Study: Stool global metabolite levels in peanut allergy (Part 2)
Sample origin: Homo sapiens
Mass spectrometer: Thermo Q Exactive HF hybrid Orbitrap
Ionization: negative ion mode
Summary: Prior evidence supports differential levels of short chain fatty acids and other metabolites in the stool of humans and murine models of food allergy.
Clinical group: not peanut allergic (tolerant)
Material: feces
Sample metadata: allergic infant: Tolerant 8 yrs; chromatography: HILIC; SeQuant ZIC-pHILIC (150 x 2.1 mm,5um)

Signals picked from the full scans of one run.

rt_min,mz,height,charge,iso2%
26.36,89.0389,6.7e4,-,-
26.36,111.0190,5.4e4,-,-
26.39,249.1495,4.4e4,-,-
26.41,272.9218,9.2e4,-,-
26.41,74.9897,8.4e4,-,-
26.43,101.0027,6.9e4,-,-
26.49,356.8847,6.4e4,1,-
26.49,101.0233,5.3e4,-,-
26.49,115.0392,5.1e4,-,-
26.49,389.8702,4.6e4,-,-
26.51,91.0389,9.7e4,-,-
26.51,100.9659,6.7e4,-,-
26.51,111.0192,5.3e4,-,-
26.51,397.8592,4.8e4,-,-
26.55,89.0079,7.3e4,-,-
26.59,93.0179,5.2e4,-,-
26.61,74.9927,2.6e5,-,-
26.67,89.0385,7.8e4,-,-
26.69,101.0234,4.8e4,-,-
26.80,133.0863,6.0e4,-,-
26.82,89.0084,7.5e4,-,-
26.82,129.0550,5.9e4,1,-
26.84,101.0235,5.0e4,-,-
26.86,117.0186,4.6e4,-,-
26.91,101.0234,6.4e4,-,-
26.91,115.0392,4.4e4,-,-
26.93,95.9791,6.8e4,-,-
26.93,93.0178,4.5e4,-,-
26.97,116.0708,2.0e5,-,-
26.97,91.0389,1.1e5,-,-
26.97,93.0003,9.7e4,-,-
27.01,74.9927,3.1e5,-,-
27.05,133.0863,6.3e4,-,-
27.09,156.9426,1.7e5,-,-
27.18,74.9927,3.0e5,-,-
27.18,101.0235,7.1e4,-,-
27.18,133.0862,4.9e4,-,-
27.22,244.9055,6.0e4,-,-
27.24,74.9927,2.9e5,-,-
27.26,204.9128,1.8e5,1,-
27.26,96.9687,1.0e5,-,-
27.31,111.0192,5.5e4,-,-
27.31,93.0178,5.2e4,-,-
27.36,166.0538,8.1e4,-,-
27.36,101.0234,6.8e4,-,-
27.38,129.0549,7.5e4,-,-
27.38,89.0085,7.5e4,-,-
27.42,89.0388,8.7e4,-,-
27.42,92.0205,7.4e4,-,-
27.42,133.0863,7.4e4,-,-
27.42,115.0392,5.3e4,-,-
27.45,111.0191,6.1e4,-,-
27.47,117.9540,5.6e4,-,-
27.47,87.0077,5.5e4,-,-
27.49,93.0002,8.3e4,-,-
27.52,116.9354,2.7e5,-,-
27.52,116.9811,2.3e5,-,-
27.52,160.9850,2.0e5,-,-
27.52,74.9667,1.1e5,-,-
27.52,89.0383,8.9e4,-,-
27.52,198.9546,7.8e4,-,-
27.52,140.0040,7.5e4,-,-
27.52,96.0014,6.9e4,-,-
27.52,260.8796,5.6e4,-,-
27.54,145.0976,1.3e5,-,-
27.54,101.0234,6.4e4,-,-
27.54,129.0914,5.9e4,-,-
27.56,172.9165,2.9e5,-,-
27.56,118.9629,8.0e4,-,-
27.56,151.0395,4.8e4,-,-
27.56,134.9604,4.6e4,-,-
27.58,145.0499,1.0e5,-,-
27.58,72.9573,5.5e4,-,-
27.61,116.9358,3.0e5,-,-
27.61,358.7993,1.7e5,-,-
27.61,261.9091,7.7e4,-,-
27.61,96.9881,6.6e4,-,-
27.61,129.0549,6.5e4,-,-
27.61,240.8826,4.8e4,-,-
27.61,154.8799,4.7e4,-,-
27.63,282.8875,2.0e5,-,-
27.63,222.8850,1.9e5,-,-
27.63,144.9538,1.4e5,-,-
27.63,218.9135,1.2e5,-,-
27.63,100.9636,1.1e5,-,-
27.63,166.0536,9.0e4,-,-
27.63,538.7281,8.8e4,-,-
27.63,115.9746,7.7e4,-,-
27.63,294.8517,6.8e4,-,-
27.63,183.9648,6.3e4,-,-
27.63,164.0711,5.8e4,-,-
27.63,158.9367,5.6e4,-,-
27.63,183.9050,5.0e4,-,-
27.65,160.9862,2.9e5,-,-
27.65,276.8536,2.7e5,-,-
27.65,74.9667,1.2e5,-,-
27.65,140.0050,1.0e5,-,-
27.65,598.7306,7.5e4,-,-
27.65,496.7114,4.9e4,-,-
27.67,376.7714,1.1e5,-,-
27.67,182.9098,1.1e5,-,-
27.67,161.9441,8.9e4,-,-
27.67,256.8697,7.5e4,-,-
27.67,101.9589,6.4e4,-,-
27.67,96.9764,4.6e4,-,-
27.67,159.0657,4.4e4,-,-
27.69,162.9529,1.9e5,-,-
27.69,474.7299,1.5e5,-,-
27.69,254.8628,1.5e5,-,-
27.69,498.7743,1.4e5,-,-
27.69,89.0080,9.6e4,-,-
27.69,512.6851,9.2e4,-,-
27.69,322.8414,7.9e4,-,-
27.69,340.8135,6.5e4,-,-
27.69,476.7281,6.4e4,-,-
27.69,414.7659,5.9e4,-,-
27.69,360.7975,5.9e4,-,-
27.69,520.7566,5.6e4,-,-
27.69,432.7376,5.2e4,-,-
27.69,138.9908,5.1e4,-,-
27.69,91.0051,4.8e4,-,-
27.71,536.7307,1.8e5,-,-
27.71,420.7998,1.7e5,-,-
27.71,97.9828,1.6e5,-,-
27.71,294.8257,1.5e5,-,-
27.71,238.8849,1.1e5,-,-
27.71,382.8440,1.1e5,-,-
27.71,430.7396,1.0e5,-,-
27.71,159.9650,9.0e4,-,-
27.71,93.0003,8.7e4,-,-
27.71,101.0234,8.0e4,-,-
27.71,636.6873,7.7e4,-,-
27.71,458.7557,7.4e4,-,-
27.71,278.8516,6.5e4,-,-
27.71,210.8814,4.9e4,-,-
27.71,244.8931,4.6e4,-,-
27.71,119.0342,4.5e4,-,-
27.71,194.9489,4.4e4,-,-
27.73,116.9818,2.9e5,-,-
27.73,119.0008,2.2e5,-,-
27.73,240.8570,9.3e4,-,-
27.73,199.1699,7.3e4,-,-
27.73,161.9568,6.4e4,-,-
27.73,123.9798,5.5e4,-,-
27.73,72.9798,5.5e4,-,-
27.73,500.7724,5.4e4,-,-
27.73,117.9540,5.3e4,-,-
27.73,638.6851,4.5e4,-,-
27.73,612.6414,4.4e4,-,-
27.75,200.9414,2.0e5,-,-
27.75,184.9289,9.3e4,-,-
27.75,159.9646,8.8e4,-,-
27.75,145.9491,7.5e4,-,-
27.75,172.9253,6.7e4,-,-
27.75,514.6832,6.7e4,-,-
27.75,179.9289,6.1e4,-,-
27.75,422.7978,5.9e4,-,-
27.75,75.0076,5.3e4,-,-
27.75,128.0346,5.2e4,-,-
27.77,156.9389,2.5e5,-,-
27.77,117.9621,8.7e4,-,-
27.77,244.9315,7.9e4,-,-
27.77,236.9285,6.2e4,-,-
27.77,161.0449,5.5e4,-,-
27.77,95.9680,5.5e4,-,-
27.77,96.0020,5.4e4,-,-
27.77,101.9590,5.4e4,-,-
27.79,160.9122,2.5e5,-,-
27.79,139.9450,9.5e4,-,-
27.79,198.8547,8.8e4,-,-
27.79,236.7961,6.6e4,-,-
27.79,115.0392,5.2e4,-,-
27.79,94.9628,4.5e4,-,-
27.81,140.9782,1.3e5,-,-
27.81,115.9749,5.6e4,-,-
27.83,100.9640,8.0e4,-,-
27.83,93.0179,6.2e4,-,-
27.83,114.0553,5.1e4,-,-
27.85,101.0598,9.6e4,-,-
27.85,101.9591,4.5e4,-,-
27.87,89.0388,8.8e4,-,-
27.87,101.0234,6.4e4,-,-
27.87,111.0191,6.2e4,-,-
27.87,129.0914,4.6e4,-,-
27.89,96.9687,9.5e4,-,-
27.89,134.9604,6.8e4,-,-
27.89,118.9630,6.5e4,-,-
27.91,161.9441,5.6e4,-,-
27.91,115.0392,4.8e4,-,-
27.93,129.0550,6.5e4,-,-
27.96,116.9812,1.8e5,-,-
27.96,93.0178,6.7e4,-,-
27.96,133.0863,6.5e4,-,-
27.96,91.0366,4.6e4,-,-
27.98,156.9130,1.4e5,-,-
27.98,89.0384,8.7e4,-,-
28.00,143.1071,2.6e5,-,-
28.00,74.9927,1.6e5,-,-
28.02,91.0389,1.0e5,-,-
28.04,74.9896,8.2e4,-,-
